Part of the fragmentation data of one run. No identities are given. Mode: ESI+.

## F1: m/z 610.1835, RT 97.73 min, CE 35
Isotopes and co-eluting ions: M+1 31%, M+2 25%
221.012 5
222.209 4
267.051 20
268.068 10
269.074 7
281.131 10
282.118 8
355.137 86
356.144 100
357.137 47
372.086 4
593.761 5

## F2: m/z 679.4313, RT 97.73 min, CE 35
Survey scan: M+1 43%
291.117 4
331.311 6
349.412 4
479.133 7
485.506 35
490.750 4
507.492 6
521.447 25
535.531 5
549.963 5
563.431 8
615.391 7
619.445 7
621.762 7
632.746 7
635.433 5
643.645 14
646.400 4
650.518 7
651.548 6
661.277 100
662.420 7

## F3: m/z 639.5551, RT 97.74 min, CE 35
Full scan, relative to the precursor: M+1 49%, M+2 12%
204.998 7
253.028 6
331.256 7
336.737 6
344.993 6
369.337 13
371.312 21
387.325 40
388.702 15
389.374 90
397.091 7
404.659 10
405.737 9
406.807 60
428.492 9
429.524 8
439.494 6
449.423 6
467.547 7
521.666 7
551.004 8
578.444 8
579.461 9
581.371 8
602.609 6
611.666 25
620.600 24
621.593 100

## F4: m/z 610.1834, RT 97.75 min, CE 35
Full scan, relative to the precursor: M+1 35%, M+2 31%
221.138 5
267.017 19
281.109 9
355.076 100
371.025 5

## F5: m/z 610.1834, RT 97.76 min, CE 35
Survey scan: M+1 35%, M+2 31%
221.104 5
267.078 17
268.072 4
281.116 10
355.114 100
356.116 28
371.001 5

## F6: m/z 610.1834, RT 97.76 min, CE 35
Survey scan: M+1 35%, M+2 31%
221.144 8
267.026 18
268.053 11
269.136 7
281.152 10
282.141 7
355.143 90
356.105 100
357.195 44
371.049 4
372.095 5

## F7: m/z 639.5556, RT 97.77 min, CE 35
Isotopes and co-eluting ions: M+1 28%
205.172 7
291.167 7
336.864 9
369.307 14
371.323 25
373.374 6
387.159 33
389.356 92
404.982 10
406.262 10
406.988 61
421.380 7
428.455 14
479.405 6
484.845 6
527.528 8
538.762 7
575.301 8
579.463 9
581.655 8
589.253 8
603.336 10
607.358 14
610.783 6
611.769 29
620.675 45
621.590 100
622.601 10

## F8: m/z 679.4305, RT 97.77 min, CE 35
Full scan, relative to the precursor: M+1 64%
348.067 7
349.193 8
367.173 13
399.278 12
409.423 12
415.345 9
485.357 39
490.769 7
507.447 14
514.293 22
521.449 37
532.607 9
549.683 12
550.646 8
565.076 8
615.920 9
617.712 15
619.383 27
620.306 13
621.387 27
633.086 11
634.379 8
642.659 14
643.550 30
647.482 13
660.907 100
661.570 94
662.691 15

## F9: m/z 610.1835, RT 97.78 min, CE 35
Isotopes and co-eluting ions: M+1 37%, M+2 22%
221.085 6
267.041 18
281.174 8
355.090 100
371.035 5

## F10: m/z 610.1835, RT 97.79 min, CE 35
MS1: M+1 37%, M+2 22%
221.074 6
267.008 16
268.105 4
281.077 9
355.098 100
356.202 27
371.024 5

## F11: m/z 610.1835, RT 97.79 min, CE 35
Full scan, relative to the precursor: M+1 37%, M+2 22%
221.086 6
222.140 4
267.028 17
268.071 13
269.079 9
281.125 11
282.170 7
284.893 4
355.103 91
356.126 100
357.126 56
371.049 4
372.071 4
593.719 6

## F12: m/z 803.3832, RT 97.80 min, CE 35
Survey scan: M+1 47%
271.099 100
653.510 4
671.407 62
676.730 4
784.724 15
785.532 10

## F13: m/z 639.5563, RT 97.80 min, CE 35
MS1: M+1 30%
205.063 5
305.289 5
337.352 5
371.436 15
387.181 25
388.807 13
406.260 12
407.003 50
428.309 6
429.714 8
453.347 6
551.628 6
553.563 5
563.383 5
565.551 8
575.516 10
579.563 6
581.416 5
583.209 5
593.228 6
603.479 6
607.174 5
608.237 6
610.838 7
611.644 20
620.744 42
621.596 100
622.649 9

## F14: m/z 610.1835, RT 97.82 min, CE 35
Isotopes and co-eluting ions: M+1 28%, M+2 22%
221.063 5
267.077 19
281.174 9
355.090 100
371.002 5

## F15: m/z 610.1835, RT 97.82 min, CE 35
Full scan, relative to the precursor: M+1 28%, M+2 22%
221.048 5
267.040 17
281.091 8
355.113 100
356.113 27
370.988 4

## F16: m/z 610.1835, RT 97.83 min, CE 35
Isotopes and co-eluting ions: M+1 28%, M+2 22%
221.149 8
267.041 20
268.139 13
269.154 9
281.116 10
282.167 6
283.095 4
284.986 4
355.162 91
356.124 100
357.113 46
372.017 5
593.599 7

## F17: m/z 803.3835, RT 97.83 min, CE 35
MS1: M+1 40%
271.056 100
671.458 58
784.547 10
785.533 11

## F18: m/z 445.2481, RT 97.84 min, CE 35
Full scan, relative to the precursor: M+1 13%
196.024 17
234.093 13
245.179 12
260.174 14
261.164 19
273.231 13
283.166 12
286.235 13
287.231 15
305.173 16
306.139 25
307.136 100
340.897 15
344.283 13
345.364 15
357.313 17
358.371 18
371.381 32
372.357 24
373.305 27
374.341 22
383.323 58
391.346 43
399.315 50
426.281 16
427.346 62
428.525 25
429.239 28

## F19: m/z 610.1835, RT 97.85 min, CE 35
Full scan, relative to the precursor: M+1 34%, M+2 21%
221.136 5
267.027 21
281.110 8
355.125 100
371.109 5

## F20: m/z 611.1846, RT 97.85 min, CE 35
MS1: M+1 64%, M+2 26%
221.139 5
267.040 17
281.102 9
355.122 100
356.082 27
370.994 5

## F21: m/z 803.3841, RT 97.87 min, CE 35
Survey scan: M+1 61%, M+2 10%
271.087 100
653.443 5
671.355 50
784.680 11
785.764 6

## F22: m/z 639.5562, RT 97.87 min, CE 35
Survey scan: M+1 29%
294.292 5
369.339 13
371.404 17
387.261 26
388.167 6
389.320 68
406.713 31
407.338 22
411.276 5
428.286 5
449.341 5
467.450 6
507.440 4
511.541 4
565.428 10
576.505 6
579.322 5
589.324 5
595.599 5
602.281 8
603.482 10
606.844 9
607.688 5
609.521 6
611.577 15
620.697 27
621.587 100
622.501 11

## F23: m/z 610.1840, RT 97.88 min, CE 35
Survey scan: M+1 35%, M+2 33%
221.121 5
267.018 19
281.136 8
355.142 100

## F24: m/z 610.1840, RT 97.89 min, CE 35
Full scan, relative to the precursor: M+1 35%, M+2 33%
221.041 6
267.046 16
281.164 9
355.110 100
356.079 26
371.009 5

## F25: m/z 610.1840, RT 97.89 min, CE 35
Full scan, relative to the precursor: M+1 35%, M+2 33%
221.100 8
267.034 19
268.048 13
269.128 7
281.088 10
282.051 7
283.085 4
355.154 98
356.161 100
357.181 52
371.069 6
372.104 5
577.914 4
593.559 6

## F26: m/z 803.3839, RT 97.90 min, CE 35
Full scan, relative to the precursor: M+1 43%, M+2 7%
271.165 100
625.403 5
653.494 6
671.406 67
784.750 19
785.749 5

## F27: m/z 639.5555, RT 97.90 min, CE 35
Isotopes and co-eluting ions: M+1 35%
204.960 7
219.142 5
263.263 5
369.386 17
371.442 18
387.297 21
389.327 96
391.143 7
406.464 18
407.134 59
425.442 6
428.146 5
451.330 5
487.455 5
508.847 5
553.485 9
565.487 5
579.222 7
593.352 8
597.790 7
602.991 5
603.877 5
607.494 7
611.267 12
611.917 8
620.737 34
621.586 100
622.578 8

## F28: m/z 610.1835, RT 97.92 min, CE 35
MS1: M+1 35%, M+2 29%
221.039 5
267.013 18
281.115 10
355.115 100

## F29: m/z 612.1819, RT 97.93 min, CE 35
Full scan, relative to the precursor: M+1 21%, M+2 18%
221.088 6
222.136 4
267.015 19
268.036 11
269.082 7
281.169 9
282.112 7
283.099 5
284.925 5
355.130 97
356.175 100
357.126 47
370.889 4
372.049 4
593.484 7

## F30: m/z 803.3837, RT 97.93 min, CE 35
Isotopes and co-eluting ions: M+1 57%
271.152 100
653.365 5
671.497 47
784.654 11
785.629 11

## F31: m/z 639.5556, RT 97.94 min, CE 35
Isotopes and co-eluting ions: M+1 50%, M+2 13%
205.067 6
249.186 7
319.270 7
331.081 7
369.432 14
371.286 15
373.308 10
387.263 27
389.274 79
398.380 6
406.426 18
407.157 51
428.462 7
451.431 6
487.127 6
551.421 7
553.523 8
578.473 8
579.461 9
580.579 6
581.462 6
589.211 7
593.333 6
594.987 7
603.473 9
611.703 28
620.702 50
621.555 100

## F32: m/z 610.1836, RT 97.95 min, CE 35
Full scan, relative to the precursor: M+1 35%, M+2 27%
221.093 5
267.121 20
281.194 9
355.116 100

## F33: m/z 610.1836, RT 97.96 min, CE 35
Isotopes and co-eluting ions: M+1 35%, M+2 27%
221.187 6
267.038 16
281.086 8
355.147 100
356.148 26
371.047 5

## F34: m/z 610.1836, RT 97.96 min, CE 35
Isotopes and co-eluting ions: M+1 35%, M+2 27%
221.074 8
222.156 4
267.029 22
268.052 12
269.142 8
281.140 12
282.219 7
283.225 4
355.124 100
356.111 98
357.173 53
371.025 6
372.054 5
593.590 5

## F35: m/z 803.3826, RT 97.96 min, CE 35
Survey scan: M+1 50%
271.071 100
653.342 7
671.343 82
784.853 11
785.670 8

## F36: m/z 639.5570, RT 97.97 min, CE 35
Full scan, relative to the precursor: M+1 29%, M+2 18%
187.084 5
191.064 7
205.183 6
219.067 7
246.969 5
309.174 7
311.370 5
365.116 6
369.357 14
371.359 17
375.392 5
387.193 36
389.263 91
406.404 10
407.029 53
429.651 8
445.387 7
509.368 8
553.573 6
575.396 9
579.480 13
581.487 7
589.519 7
603.511 8
607.765 5
611.676 24
620.864 46
621.683 100

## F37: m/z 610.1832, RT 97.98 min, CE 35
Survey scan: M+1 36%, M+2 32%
221.093 6
267.086 19
281.162 10
355.118 100

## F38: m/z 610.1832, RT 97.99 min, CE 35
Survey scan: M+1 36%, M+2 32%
221.094 6
267.046 17
281.154 9
355.100 100
356.212 29
371.005 5

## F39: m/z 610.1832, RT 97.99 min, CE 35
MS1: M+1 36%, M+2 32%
221.084 7
267.081 21
268.036 12
269.089 6
281.086 11
282.159 7
283.210 5
285.026 4
355.155 92
356.126 100
357.163 44
371.036 5
372.112 6
593.455 5

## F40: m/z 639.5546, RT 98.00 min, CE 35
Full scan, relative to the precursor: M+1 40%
205.100 7
219.115 8
337.194 6
351.370 6
369.254 20
371.349 26
387.352 25
389.299 76
390.719 8
405.082 9
406.449 22
407.168 64
409.367 7
411.447 6
429.978 6
435.258 8
509.491 6
536.992 6
579.244 11
593.417 10
595.560 7
602.592 6
603.559 18
607.449 8
611.525 26
620.730 48
621.588 100
622.488 6

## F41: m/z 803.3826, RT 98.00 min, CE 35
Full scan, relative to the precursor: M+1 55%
271.126 100
653.546 5
671.385 61
784.615 18
785.725 16

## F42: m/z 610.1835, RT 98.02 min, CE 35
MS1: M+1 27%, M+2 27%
221.166 5
267.027 19
281.106 8
355.092 100
371.007 4

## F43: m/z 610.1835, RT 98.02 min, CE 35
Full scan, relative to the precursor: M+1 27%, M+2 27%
221.127 6
267.034 16
281.086 10
355.123 100
356.098 28
371.050 5

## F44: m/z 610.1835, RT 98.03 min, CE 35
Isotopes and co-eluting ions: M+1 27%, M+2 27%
221.078 6
266.972 18
268.062 12
269.148 7
281.127 10
282.113 7
284.962 4
355.124 88
356.133 100
357.208 38
370.987 6
372.079 5
593.457 5

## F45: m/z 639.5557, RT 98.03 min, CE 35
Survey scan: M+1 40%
205.161 5
218.989 6
247.176 6
351.166 5
359.364 5
371.308 18
387.248 19
389.383 70
393.165 8
406.958 51
410.382 9
429.805 7
475.198 5
509.332 6
563.213 6
575.711 4
579.507 13
593.300 7
603.338 11
607.280 13
611.775 13
620.493 28
621.517 100

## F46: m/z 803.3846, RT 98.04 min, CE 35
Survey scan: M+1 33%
271.165 100
653.405 7
671.379 55
758.483 5
784.649 17
785.588 11

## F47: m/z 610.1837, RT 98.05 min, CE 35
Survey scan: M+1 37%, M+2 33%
221.040 6
267.120 19
281.063 10
355.109 100
370.975 4

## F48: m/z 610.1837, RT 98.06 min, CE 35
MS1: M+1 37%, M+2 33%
221.094 5
267.045 15
281.082 9
355.107 100
356.094 27
371.022 5

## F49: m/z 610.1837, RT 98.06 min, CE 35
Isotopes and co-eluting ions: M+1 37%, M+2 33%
221.130 7
267.047 22
268.075 10
269.034 9
281.128 9
282.163 6
355.129 89
356.116 100
357.144 52
371.017 4
372.002 5
593.469 7

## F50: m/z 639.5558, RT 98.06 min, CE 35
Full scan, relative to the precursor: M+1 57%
205.039 8
219.152 8
229.206 8
311.266 10
369.263 21
371.381 29
377.358 9
387.077 44
388.815 41
406.351 27
407.109 88
409.305 7
410.323 15
551.539 7
563.390 7
579.385 16
580.966 7
583.403 10
589.714 8
593.451 22
603.336 13
606.709 9
607.490 27
611.061 8
611.719 26
620.903 89
621.632 100
622.527 8

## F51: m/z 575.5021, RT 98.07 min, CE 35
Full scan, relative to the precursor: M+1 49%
163.126 10
175.138 13
227.194 8
239.008 10
245.219 12
263.287 55
303.161 10
313.235 18
319.337 38
353.142 12
365.205 13
385.257 9
403.355 9
445.424 9
475.320 9
487.492 13
501.553 20
503.457 11
516.682 21
517.655 13
529.328 17
531.415 8
532.830 9
539.170 24
543.355 12
544.791 9
557.272 100
558.578 10

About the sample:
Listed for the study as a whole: Petroselinum crispum, blank sample
Instrument: LTQ-FT (Thermo Fisher Scientific)
Sample: cultivar: Paramount; tissue: root; treatment: cultivation shelf grown, 34S labeled
Project: LC-MS analysis of parsley
Repository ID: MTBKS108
